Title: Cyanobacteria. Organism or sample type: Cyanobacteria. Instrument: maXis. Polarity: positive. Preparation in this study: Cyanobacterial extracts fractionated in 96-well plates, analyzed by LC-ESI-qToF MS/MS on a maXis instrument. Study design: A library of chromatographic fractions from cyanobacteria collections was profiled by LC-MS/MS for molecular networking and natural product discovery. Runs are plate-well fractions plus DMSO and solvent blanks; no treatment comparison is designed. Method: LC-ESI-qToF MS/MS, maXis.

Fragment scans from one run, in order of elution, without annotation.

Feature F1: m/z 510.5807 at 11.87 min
142.935 [5]
254.285 [21]
255.291 [8]
256.262 [8]
258.270 [7]
282.316 [21]
283.318 [6]
286.312 [11]
304.975 [5]
308.957 [5]
384.319 [5]
421.227 [5]
450.510 [6]
466.497 [16]
467.511 [7]
476.743 [5]
492.551 [18]
493.548 [8]
507.411 [5]
508.153 [9]
508.317 [7]
508.579 [100]

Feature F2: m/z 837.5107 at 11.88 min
158.968 [14]
173.078 [18]
226.951 [100]
228.973 [8]
242.921 [8]
294.939 [10]
336.927 [8]
362.924 [18]
430.914 [30]
498.899 [14]
505.009 [8]
510.588 [9]
522.596 [11]
566.893 [22]
581.228 [14]
582.221 [10]
583.248 [16]
632.406 [10]
634.873 [16]
637.451 [9]
666.476 [8]
702.859 [30]

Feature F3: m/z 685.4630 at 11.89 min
226.953 [17]
430.923 [18]
664.458 [28]
682.640 [25]
683.435 [100]

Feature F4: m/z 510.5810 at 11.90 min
155.057 [8]
168.173 [8]
176.121 [9]
242.276 [7]
254.283 [25]
255.283 [11]
258.153 [8]
258.279 [11]
282.316 [26]
283.322 [12]
284.295 [11]
286.310 [15]
328.050 [7]
375.715 [8]
466.490 [11]
492.548 [44]
493.553 [12]
494.539 [10]
496.472 [7]
507.297 [9]
507.341 [11]
508.577 [100]

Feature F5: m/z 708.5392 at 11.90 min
226.944 [4]
439.202 [17]
440.211 [8]
495.267 [100]
496.269 [29]
497.267 [6]
551.328 [49]
552.332 [22]
553.334 [6]
607.393 [21]
608.389 [9]
663.453 [61]
664.457 [31]
665.466 [7]
666.466 [4]
706.474 [5]

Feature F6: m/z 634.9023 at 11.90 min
111.039 [10]
133.089 [9]
158.932 [11]
158.964 [66]
192.112 [9]
197.973 [10]
226.951 [100]
227.955 [10]
305.320 [12]
311.313 [9]
326.793 [9]
340.765 [11]
362.925 [61]
364.934 [10]
430.914 [58]
433.931 [11]
510.548 [15]
511.574 [10]
567.177 [10]
594.520 [11]
631.439 [14]
632.657 [10]

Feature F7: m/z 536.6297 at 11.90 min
140.047 [27]
184.885 [28]
226.949 [35]
265.284 [27]
270.317 [50]
282.313 [31]
284.293 [100]
308.307 [28]
324.365 [28]
336.941 [31]
407.109 [30]
426.468 [29]
456.556 [33]
492.551 [34]
495.537 [47]
506.240 [29]
520.578 [60]
521.590 [47]
533.303 [27]
534.470 [35]
534.505 [40]
534.560 [42]

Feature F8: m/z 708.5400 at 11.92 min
383.140 [4]
439.203 [26]
440.207 [9]
495.269 [100]
496.269 [30]
551.328 [49]
552.332 [17]
553.339 [7]
607.391 [22]
608.395 [7]
663.455 [76]
664.459 [29]
665.463 [8]

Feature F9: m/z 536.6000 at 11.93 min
226.960 [39]
231.129 [28]
242.292 [30]
268.977 [24]
282.279 [24]
284.302 [100]
284.339 [25]
286.298 [27]
318.798 [30]
336.935 [27]
354.367 [25]
439.843 [27]
451.798 [25]
453.788 [25]
471.793 [25]
492.534 [30]
494.520 [39]
533.344 [26]
533.485 [34]
533.548 [25]
534.421 [25]
534.553 [43]

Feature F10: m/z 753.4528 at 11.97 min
94.066 [6]
158.964 [6]
200.952 [8]
226.954 [14]
290.987 [4]
335.255 [5]
430.913 [5]
516.900 [5]
566.874 [6]
618.410 [5]
685.435 [100]
686.148 [5]
686.438 [59]
687.440 [13]
709.381 [5]
710.393 [5]
712.386 [5]
749.517 [19]
750.520 [23]
750.590 [7]
751.523 [24]
751.714 [7]

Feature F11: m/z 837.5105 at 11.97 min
51.016 [14]
158.968 [21]
173.078 [71]
173.107 [14]
174.083 [27]
174.937 [16]
175.122 [23]
178.143 [13]
226.953 [100]
231.002 [15]
270.991 [16]
291.191 [13]
329.023 [20]
362.928 [24]
430.909 [63]
498.903 [21]
566.888 [58]
582.245 [15]
583.256 [37]
702.867 [32]
770.852 [16]
835.472 [28]

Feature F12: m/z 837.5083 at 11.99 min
158.963 [25]
173.078 [93]
175.121 [34]
177.139 [23]
226.950 [100]
262.252 [16]
294.944 [23]
300.201 [15]
362.929 [32]
363.047 [19]
430.914 [46]
498.899 [48]
524.820 [15]
566.888 [56]
581.237 [28]
582.240 [15]
583.246 [32]
634.878 [58]
636.419 [20]
702.865 [51]
704.611 [18]
770.860 [40]

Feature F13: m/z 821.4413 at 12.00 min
158.967 [9]
162.116 [8]
163.040 [9]
226.953 [16]
317.084 [8]
350.239 [8]
362.918 [8]
394.254 [8]
413.891 [9]
430.912 [9]
448.925 [9]
479.084 [8]
523.995 [8]
549.472 [9]
559.454 [8]
654.920 [9]
685.436 [100]
686.438 [47]
687.437 [17]
727.461 [10]
750.525 [9]
819.560 [11]

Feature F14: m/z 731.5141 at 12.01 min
226.950 [6]
685.429 [6]
686.438 [100]
687.439 [49]
688.443 [12]
727.501 [4]
728.008 [11]
728.509 [9]

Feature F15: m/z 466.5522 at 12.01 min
158.972 [45]
160.967 [49]
221.121 [51]
226.957 [88]
228.239 [51]
236.879 [47]
242.247 [92]
265.959 [43]
273.088 [55]
343.316 [46]
375.217 [44]
384.772 [49]
405.372 [43]
442.329 [52]
463.244 [58]
463.767 [85]
464.176 [42]
464.268 [43]
464.306 [52]
464.524 [100]
464.701 [46]
464.779 [45]

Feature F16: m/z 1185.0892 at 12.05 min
116.989 [7]
158.963 [9]
181.191 [7]
226.950 [15]
265.972 [9]
401.926 [8]
430.918 [8]
522.599 [100]
522.680 [16]
523.422 [9]
523.599 [42]
524.603 [8]
525.610 [10]
527.404 [7]
578.847 [7]
610.523 [7]
634.882 [7]
660.831 [8]
689.191 [10]
962.784 [7]
1054.310 [7]
1054.859 [8]

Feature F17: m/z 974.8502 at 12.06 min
173.075 [9]
226.950 [100]
260.110 [8]
294.934 [12]
313.123 [10]
362.926 [30]
430.912 [17]
566.895 [10]
634.862 [15]
702.853 [31]
703.866 [9]
766.588 [9]
770.849 [8]
771.826 [11]
791.517 [8]
837.473 [28]
838.483 [15]
838.842 [20]
839.478 [9]
905.765 [10]
906.846 [8]
971.697 [9]

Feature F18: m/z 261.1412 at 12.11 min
44.985 [56]
116.098 [66]
132.960 [46]
149.120 [59]
178.988 [49]
179.977 [48]
190.987 [59]
206.123 [48]
236.215 [84]
241.144 [70]
259.072 [55]
259.114 [100]
259.158 [59]
259.216 [62]

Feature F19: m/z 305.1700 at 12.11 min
133.988 [45]
293.891 [48]
303.105 [100]
303.130 [56]
303.169 [34]

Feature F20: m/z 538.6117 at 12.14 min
184.920 [7]
226.252 [6]
226.956 [6]
240.272 [6]
257.267 [7]
265.958 [7]
271.318 [8]
278.275 [8]
282.277 [7]
284.297 [12]
298.342 [6]
324.340 [7]
410.323 [7]
441.308 [8]
469.828 [7]
495.527 [11]
521.583 [9]
535.284 [7]
536.242 [8]
536.400 [6]
536.450 [8]
536.603 [100]

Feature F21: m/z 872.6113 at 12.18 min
158.965 [43]
226.951 [100]
317.211 [20]
362.921 [66]
365.158 [21]
430.914 [73]
443.338 [20]
482.781 [20]
566.884 [20]
570.890 [22]
580.439 [20]
593.273 [42]
594.284 [35]
595.267 [22]
605.906 [21]
634.875 [30]
702.860 [51]
730.706 [28]
736.833 [29]
794.691 [20]
869.712 [30]
870.726 [48]

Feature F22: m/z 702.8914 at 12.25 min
158.964 [37]
226.953 [94]
227.955 [8]
268.957 [6]
294.939 [9]
362.927 [23]
391.076 [7]
430.914 [100]
431.919 [7]
432.921 [12]
466.535 [11]
498.903 [23]
524.361 [7]
566.889 [17]
621.420 [7]
634.396 [7]
669.470 [8]
698.482 [7]
698.994 [9]
699.500 [11]
699.992 [9]
700.487 [7]

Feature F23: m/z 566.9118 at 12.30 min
158.965 [39]
160.973 [9]
188.980 [8]
226.952 [100]
227.956 [12]
254.283 [10]
268.288 [9]
282.313 [9]
284.294 [9]
294.938 [34]
325.323 [8]
362.926 [46]
363.934 [27]
430.915 [49]
431.912 [14]
432.938 [10]
498.912 [9]
520.586 [12]
522.551 [20]
563.529 [11]
564.492 [8]
564.612 [11]

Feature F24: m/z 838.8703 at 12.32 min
158.965 [16]
173.080 [11]
226.952 [100]
227.953 [14]
271.164 [10]
292.973 [10]
294.943 [15]
362.924 [26]
394.369 [10]
430.912 [21]
498.897 [11]
540.918 [11]
566.892 [42]
581.231 [21]
582.236 [14]
583.249 [19]
584.246 [13]
634.877 [18]
702.861 [22]
770.822 [12]
770.856 [14]
771.483 [12]

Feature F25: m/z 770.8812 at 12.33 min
137.128 [8]
147.122 [8]
158.966 [16]
226.950 [100]
294.942 [16]
317.102 [8]
340.347 [8]
361.305 [9]
362.929 [25]
364.930 [7]
430.913 [49]
437.333 [9]
498.896 [18]
517.411 [7]
566.887 [26]
634.875 [10]
637.405 [10]
701.392 [8]
702.864 [11]
704.661 [9]
705.626 [8]
768.531 [9]

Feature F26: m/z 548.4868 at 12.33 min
133.073 [31]
165.164 [24]
217.124 [25]
235.130 [24]
241.304 [25]
256.260 [25]
263.117 [24]
270.243 [61]
271.242 [23]
271.282 [59]
295.298 [30]
298.273 [49]
299.282 [30]
326.305 [100]
327.311 [39]
327.841 [25]
492.551 [38]
504.464 [27]
505.533 [27]
545.353 [36]
545.538 [36]
546.365 [40]

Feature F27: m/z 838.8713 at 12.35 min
158.966 [15]
177.147 [10]
201.099 [8]
226.951 [100]
230.007 [8]
294.938 [29]
299.196 [8]
362.924 [36]
399.209 [9]
430.913 [34]
498.893 [13]
566.886 [13]
567.945 [9]
581.255 [8]
634.883 [27]
676.875 [8]
702.868 [55]
756.523 [8]
770.856 [22]
771.502 [11]
834.703 [8]
836.394 [8]

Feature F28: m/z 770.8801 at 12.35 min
158.963 [41]
200.956 [9]
223.231 [13]
226.953 [100]
265.966 [8]
292.190 [10]
294.940 [9]
362.930 [37]
363.931 [15]
371.164 [9]
430.916 [30]
431.915 [12]
498.902 [42]
566.892 [34]
634.870 [15]
637.408 [10]
662.475 [9]
703.866 [8]
704.618 [15]
767.673 [9]
768.515 [9]
768.638 [13]

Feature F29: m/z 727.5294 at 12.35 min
158.963 [8]
178.033 [6]
226.953 [8]
294.143 [5]
320.860 [6]
321.868 [5]
388.282 [5]
430.910 [5]
433.811 [5]
524.857 [6]
594.811 [5]
659.374 [5]
665.629 [6]
683.100 [6]
684.554 [7]
685.435 [100]
685.635 [5]
686.442 [56]
687.449 [19]
698.465 [6]
705.837 [6]
725.579 [6]

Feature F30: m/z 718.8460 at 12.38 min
158.964 [84]
174.161 [47]
226.951 [100]
293.202 [44]
362.919 [46]
363.120 [45]
366.896 [53]
406.320 [46]
430.915 [93]
466.504 [52]
466.536 [79]
489.751 [59]
515.874 [42]
517.937 [44]
588.365 [52]
612.897 [51]
631.443 [47]
649.418 [49]
651.455 [47]
655.656 [42]
715.598 [67]
717.044 [49]

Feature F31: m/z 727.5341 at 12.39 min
206.083 [7]
216.922 [10]
226.951 [8]
242.924 [6]
320.888 [6]
397.300 [7]
430.916 [8]
472.431 [6]
565.019 [6]
589.851 [7]
651.885 [6]
667.213 [6]
685.438 [100]
685.518 [6]
686.439 [50]
686.571 [7]
687.446 [14]
687.600 [8]
688.432 [7]
690.065 [7]
723.472 [6]
725.522 [19]

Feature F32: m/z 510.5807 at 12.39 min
107.976 [5]
226.949 [8]
242.923 [5]
254.286 [38]
255.265 [5]
256.263 [10]
256.298 [6]
258.279 [8]
267.979 [5]
268.293 [6]
282.317 [13]
284.328 [5]
286.311 [8]
438.247 [5]
447.225 [5]
492.551 [19]
493.548 [5]
507.559 [6]
507.803 [12]
508.447 [8]
508.552 [79]
508.582 [100]

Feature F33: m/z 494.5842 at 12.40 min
81.002 [13]
158.965 [27]
226.953 [100]
228.198 [14]
243.946 [14]
270.319 [19]
283.852 [14]
284.231 [17]
294.936 [25]
318.000 [16]
362.927 [55]
381.311 [14]
426.889 [16]
436.494 [16]
447.200 [18]
453.785 [14]
462.359 [15]
468.951 [19]
491.407 [15]
492.320 [14]
492.546 [41]
492.654 [17]

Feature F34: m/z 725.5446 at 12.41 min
158.974 [7]
184.888 [7]
226.948 [16]
252.876 [8]
302.216 [7]
313.280 [9]
362.919 [10]
421.912 [8]
496.288 [8]
497.310 [12]
500.379 [7]
661.498 [7]
685.439 [100]
685.921 [8]
686.439 [87]
687.444 [35]
695.493 [9]
696.496 [10]
722.475 [10]
722.545 [10]
723.584 [10]
723.687 [7]

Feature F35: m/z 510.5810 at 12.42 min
125.134 [5]
140.143 [5]
226.949 [12]
232.137 [5]
254.284 [21]
256.263 [6]
258.276 [10]
268.299 [16]
274.128 [5]
282.313 [21]
283.314 [10]
284.297 [5]
286.311 [7]
372.161 [5]
439.153 [9]
492.546 [14]
493.555 [16]
507.328 [6]
507.804 [8]
508.335 [8]
508.548 [100]
508.579 [83]

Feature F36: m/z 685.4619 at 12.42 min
147.112 [41]
158.967 [69]
162.939 [43]
212.988 [57]
226.954 [46]
242.931 [53]
297.271 [42]
386.191 [47]
401.311 [42]
413.034 [47]
422.900 [47]
430.935 [46]
432.287 [49]
490.870 [41]
522.605 [90]
620.426 [53]
621.384 [44]
681.522 [41]
681.579 [42]
683.433 [100]
683.575 [54]
683.645 [97]

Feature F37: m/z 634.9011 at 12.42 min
90.977 [10]
158.963 [25]
187.157 [12]
226.951 [100]
259.293 [8]
294.940 [20]
362.925 [54]
363.935 [8]
396.218 [8]
430.917 [46]
466.524 [8]
468.545 [10]
475.306 [8]
482.524 [9]
498.905 [19]
539.613 [8]
569.303 [11]
598.890 [9]
631.276 [9]
631.421 [8]
631.497 [25]
631.671 [10]

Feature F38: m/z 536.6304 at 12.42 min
47.929 [71]
164.916 [66]
254.289 [95]
256.295 [76]
263.123 [63]
265.304 [63]
282.314 [69]
284.319 [82]
285.332 [73]
297.176 [69]
336.930 [66]
346.995 [82]
430.931 [74]
481.951 [71]
492.564 [68]
499.270 [81]
502.307 [86]
516.307 [74]
533.372 [66]
533.808 [65]
534.522 [77]
534.565 [100]

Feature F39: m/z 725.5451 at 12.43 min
81.884 [7]
109.102 [8]
185.042 [7]
200.953 [10]
226.950 [17]
236.943 [8]
297.291 [7]
313.286 [8]
320.859 [9]
334.348 [7]
407.226 [8]
422.876 [9]
466.539 [8]
469.281 [16]
497.300 [14]
594.627 [8]
634.546 [8]
683.648 [8]
685.436 [100]
686.154 [8]
686.435 [38]
687.439 [19]

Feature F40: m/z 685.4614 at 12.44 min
175.108 [32]
226.950 [25]
284.307 [17]
292.969 [16]
315.240 [15]
321.258 [14]
362.923 [14]
388.851 [13]
418.947 [14]
430.915 [29]
574.571 [16]
617.407 [16]
618.901 [13]
650.415 [13]
650.577 [14]
667.426 [14]
676.889 [15]
681.543 [18]
682.966 [15]
683.341 [13]
683.433 [100]
683.566 [21]

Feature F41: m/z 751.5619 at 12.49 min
158.966 [15]
159.962 [15]
226.949 [22]
239.236 [14]
243.952 [15]
311.267 [25]
313.281 [24]
314.273 [24]
362.927 [18]
418.008 [18]
430.910 [14]
447.900 [24]
475.319 [17]
488.096 [14]
495.296 [44]
497.307 [100]
498.313 [21]
584.730 [14]
673.576 [13]
709.381 [35]
711.383 [17]
748.522 [15]

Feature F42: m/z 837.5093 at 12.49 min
145.096 [5]
158.964 [21]
173.073 [5]
184.231 [7]
199.964 [5]
226.951 [100]
329.026 [9]
362.926 [6]
385.468 [7]
407.785 [6]
427.168 [6]
430.917 [15]
566.885 [17]
581.241 [26]
583.253 [41]
584.251 [21]
634.879 [14]
637.396 [8]
702.858 [13]
704.620 [10]
770.851 [10]
833.702 [8]

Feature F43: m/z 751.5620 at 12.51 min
138.139 [2]
142.163 [2]
226.961 [3]
243.087 [3]
247.092 [2]
311.268 [2]
312.270 [2]
313.293 [7]
314.288 [5]
344.130 [2]
447.916 [3]
466.566 [3]
495.314 [10]
497.327 [15]
498.328 [11]
589.508 [2]
709.403 [4]
710.425 [2]
748.532 [5]
749.534 [5]
749.638 [2]
751.562 [100]

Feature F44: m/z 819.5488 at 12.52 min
219.222 [11]
226.961 [23]
231.004 [10]
299.075 [11]
349.188 [10]
430.933 [14]
495.308 [22]
497.323 [23]
498.344 [13]
550.516 [10]
590.504 [13]
685.464 [14]
748.543 [12]
749.529 [14]
751.558 [100]
752.564 [42]
753.570 [25]
773.545 [14]
815.509 [11]
815.553 [11]
816.532 [19]
817.540 [17]
